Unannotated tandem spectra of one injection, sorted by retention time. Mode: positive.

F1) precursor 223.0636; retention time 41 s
idx,Peak m/z,rel. int. (%)
1,209.013,100
2,61.960,32
3,179.840,27
4,112.139,26

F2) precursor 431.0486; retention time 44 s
idx,Peak m/z,rel. int. (%)
1,255.016,100
2,237.006,89
3,296.019,63
4,311.009,12
5,296.004,12
6,278.010,11
7,297.026,10
8,188.951,10
9,57.073,9
10,429.210,9
11,414.968,8
12,165.822,8
13,155.821,8

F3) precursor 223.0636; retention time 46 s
idx,Peak m/z,rel. int. (%)
1,173.526,100
2,209.013,89
3,173.517,35
4,78.109,21
5,70.282,20
6,167.718,19
7,153.715,19
8,80.027,19
9,67.320,18
10,73.708,17
11,136.387,16

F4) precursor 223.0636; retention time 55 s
idx,Peak m/z,rel. int. (%)
1,209.014,100
2,214.974,25
3,146.847,25
4,214.242,23
5,219.237,23
6,112.942,21

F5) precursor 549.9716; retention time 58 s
idx,Peak m/z,rel. int. (%)
1,136.062,100
2,385.403,14
3,291.932,11
4,383.203,11
5,482.105,10
6,218.189,10

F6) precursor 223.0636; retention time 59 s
idx,Peak m/z,rel. int. (%)
1,209.014,100
2,192.156,25
3,60.929,25
4,70.051,22

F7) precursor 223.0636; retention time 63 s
idx,Peak m/z,rel. int. (%)
1,209.014,100
2,157.053,26
3,124.935,23
4,154.924,22

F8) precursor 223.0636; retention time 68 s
idx,Peak m/z,rel. int. (%)
1,209.013,100
2,149.025,24
3,97.948,21
4,156.892,19
5,158.145,19
6,100.053,18

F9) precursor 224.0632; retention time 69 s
idx,Peak m/z,rel. int. (%)
1,173.522,100
2,209.013,13
3,61.855,7
4,52.831,6
5,68.048,6
6,54.110,6

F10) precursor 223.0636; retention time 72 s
idx,Peak m/z,rel. int. (%)
1,209.013,100
2,144.040,55
3,196.152,51
4,156.987,49
5,106.054,46
6,136.915,45
7,60.071,44

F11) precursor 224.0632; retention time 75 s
idx,Peak m/z,rel. int. (%)
1,173.520,100
2,173.529,27
3,193.088,14
4,208.553,13
5,73.204,13
6,51.275,13
7,189.037,13
8,52.697,12
9,120.390,12
10,98.648,12
11,152.106,12

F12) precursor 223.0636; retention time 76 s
idx,Peak m/z,rel. int. (%)
1,209.013,100
2,56.058,23
3,76.943,21
4,84.082,18

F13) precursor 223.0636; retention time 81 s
idx,Peak m/z,rel. int. (%)
1,209.013,100
2,164.048,55
3,151.012,52
4,115.876,48
5,95.960,48

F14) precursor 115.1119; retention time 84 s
idx,Peak m/z,rel. int. (%)
1,91.058,100
2,95.017,22
3,108.959,13
4,90.948,13
5,81.001,10
6,96.996,10
7,93.037,7
8,92.058,6

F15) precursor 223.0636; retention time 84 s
idx,Peak m/z,rel. int. (%)
1,209.013,100
2,205.017,21
3,71.910,19
4,59.975,18
5,82.868,17
6,212.987,16
7,51.014,16
8,197.859,16

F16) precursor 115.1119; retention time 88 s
idx,Peak m/z,rel. int. (%)
1,91.058,100
2,90.948,31
3,108.959,14
4,96.996,11
5,81.001,10
6,95.017,8

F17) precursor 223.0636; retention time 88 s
idx,Peak m/z,rel. int. (%)
1,209.014,100
2,137.967,26
3,141.057,26
4,217.186,24
5,85.979,23
6,108.134,22
7,124.040,22

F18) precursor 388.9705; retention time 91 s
idx,Peak m/z,rel. int. (%)
1,151.979,100
2,231.022,28
3,257.003,20
4,195.971,18
5,157.077,12
6,255.995,9
7,246.011,8
8,227.999,8
9,169.991,7
10,168.983,6
11,230.015,6
12,150.973,4
13,78.926,4
14,287.728,4
15,158.080,4
16,104.050,3

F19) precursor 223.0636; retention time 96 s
idx,Peak m/z,rel. int. (%)
1,209.014,100
2,124.040,31
3,152.162,25
4,151.980,24
5,134.866,23
6,149.024,23
7,89.044,21
8,150.948,20

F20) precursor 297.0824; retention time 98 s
idx,Peak m/z,rel. int. (%)
1,283.030,100
2,267.001,32
3,284.031,7
4,280.717,7
5,85.922,7
6,130.962,7
7,179.882,6

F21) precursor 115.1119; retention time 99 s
idx,Peak m/z,rel. int. (%)
1,91.058,100
2,96.996,17
3,81.001,11
4,90.948,10
5,108.959,10
6,95.017,8
7,84.086,6
8,90.898,5

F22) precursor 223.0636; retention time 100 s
idx,Peak m/z,rel. int. (%)
1,209.013,100
2,92.960,21
3,196.204,20
4,135.906,18
5,168.056,18

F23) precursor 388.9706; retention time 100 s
idx,Peak m/z,rel. int. (%)
1,151.980,100
2,231.023,26
3,255.994,12
4,169.991,11
5,257.002,10
6,246.010,10
7,227.999,8
8,157.077,7
9,195.971,7
10,68.027,6
11,150.972,5
12,374.813,5
13,73.941,5
14,207.121,5
15,103.122,5
16,59.074,5
17,181.931,5
18,103.967,5

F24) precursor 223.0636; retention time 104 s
idx,Peak m/z,rel. int. (%)
1,209.013,100
2,124.040,36
3,104.902,29
4,140.051,27
5,96.958,25

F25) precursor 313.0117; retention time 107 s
idx,Peak m/z,rel. int. (%)
1,239.011,100
2,155.974,34
3,173.986,18
4,219.992,5
5,221.002,5
6,256.831,4
7,93.966,4
8,268.167,4
9,263.181,4
10,87.020,4

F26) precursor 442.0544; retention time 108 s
idx,Peak m/z,rel. int. (%)
1,239.011,100
2,285.017,68
3,267.007,50
4,221.001,15
5,313.014,11
6,155.976,10
7,240.020,4
8,173.986,3
9,268.013,3
10,286.021,2
11,283.203,2
12,280.007,2
13,69.056,2
14,417.249,2
15,72.948,2
16,252.186,2

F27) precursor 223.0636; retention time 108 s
idx,Peak m/z,rel. int. (%)
1,209.013,100
2,183.149,26
3,149.024,26
4,165.869,24

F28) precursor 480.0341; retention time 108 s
idx,Peak m/z,rel. int. (%)
1,235.017,100
2,151.979,61
3,155.974,57
4,195.969,53
5,279.006,43
6,260.998,30
7,173.986,23
8,169.991,18
9,307.003,15
10,208.031,9
11,234.010,8
12,239.956,8
13,221.944,7
14,193.949,6
15,278.000,5
16,325.014,5
17,280.690,5
18,300.111,4
19,143.817,4
20,320.936,4
21,246.143,4
22,264.170,4
23,167.966,4

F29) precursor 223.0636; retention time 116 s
idx,Peak m/z,rel. int. (%)
1,209.013,100
2,173.526,76
3,50.445,26
4,119.614,23
5,117.180,21
6,188.717,21
7,73.203,20
8,54.875,19
9,100.802,19
10,99.716,19
11,143.823,19
12,162.269,18
13,64.184,18
14,100.253,18
15,180.298,18

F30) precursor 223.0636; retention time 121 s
idx,Peak m/z,rel. int. (%)
1,209.013,100
2,173.520,33
3,173.527,27
4,73.437,23
5,152.664,23
6,131.706,22
7,220.680,22
8,55.568,22
9,119.811,22
10,121.179,20
11,95.202,20
12,65.887,20
13,88.588,18

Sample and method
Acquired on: Thermo Fusion
Run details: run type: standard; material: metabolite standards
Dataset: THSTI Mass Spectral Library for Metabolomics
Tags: metabolomics, standards
